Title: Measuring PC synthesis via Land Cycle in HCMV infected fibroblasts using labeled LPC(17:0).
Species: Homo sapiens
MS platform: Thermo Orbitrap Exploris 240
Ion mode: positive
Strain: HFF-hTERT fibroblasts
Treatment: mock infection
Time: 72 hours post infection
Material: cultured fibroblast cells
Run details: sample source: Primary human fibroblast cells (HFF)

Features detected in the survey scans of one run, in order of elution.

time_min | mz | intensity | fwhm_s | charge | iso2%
9.35 | 780.5515 | 2.8e5 | 4 | 1 | -
9.35 | 709.7183 | 1.6e5 | 3 | 1 | -
9.35 | 795.7730 | 1.1e5 | 4 | 1 | -
9.35 | 766.5358 | 6.0e4 | 4 | - | -
9.35 | 306.2768 | 5.7e4 | 16 | - | -
9.36 | 454.3972 | 1.1e5 | 9 | - | -
9.39 | 777.7829 | 4.5e5 | 4 | 1 | 12
9.39 | 481.4250 | 3.7e5 | 6 | - | -
9.39 | 697.6091 | 1.6e5 | 5 | - | -
9.39 | 803.7774 | 1.3e5 | 3 | - | -
9.39 | 691.5273 | 1.1e5 | 4 | - | -
9.39 | 763.7663 | 9.2e4 | 5 | - | -
9.39 | 692.6186 | 7.6e4 | 4 | - | -
9.39 | 521.4395 | 6.8e4 | 9 | - | -
9.39 | 548.3581 | 5.4e4 | 13 | - | -
9.40 | 509.4563 | 3.4e5 | 5 | 1 | -
9.40 | 830.6996 | 2.1e5 | 15 | - | -
9.40 | 874.7165 | 1.4e5 | 9 | - | -
9.40 | 880.7152 | 8.1e4 | 13 | - | -
9.40 | 517.4463 | 7.0e4 | 2 | - | -
9.40 | 743.5415 | 6.5e4 | 4 | - | -
9.40 | 690.5699 | 6.0e4 | 5 | - | -
9.41 | 872.7098 | 6.2e5 | 11 | - | -
9.41 | 691.5652 | 3.1e5 | 6 | - | -
9.41 | 1300.1226 | 2.6e5 | 5 | - | -
9.41 | 1038.8383 | 1.5e5 | 6 | - | -
9.41 | 772.7105 | 9.2e4 | 6 | - | -
9.41 | 285.2788 | 9.1e4 | 4 | - | -
9.41 | 1005.7359 | 8.6e4 | 5 | - | -
9.41 | 558.4214 | 8.5e4 | 6 | - | -
9.41 | 279.0933 | 7.2e4 | 62 | - | -
9.42 | 783.5336 | 4.4e5 | 5 | 1 | -
9.42 | 705.5167 | 4.0e5 | 6 | 1 | 28
9.42 | 709.5287 | 3.3e5 | 4 | 1 | -
9.42 | 732.5327 | 2.5e5 | 5 | - | -
9.42 | 685.6155 | 1.6e5 | 6 | - | -
9.42 | 845.5031 | 1.4e5 | 5 | - | -
9.42 | 482.4284 | 1.3e5 | 7 | - | -
9.42 | 814.7135 | 1.1e5 | 6 | - | -
9.42 | 620.5608 | 8.7e4 | 4 | - | -
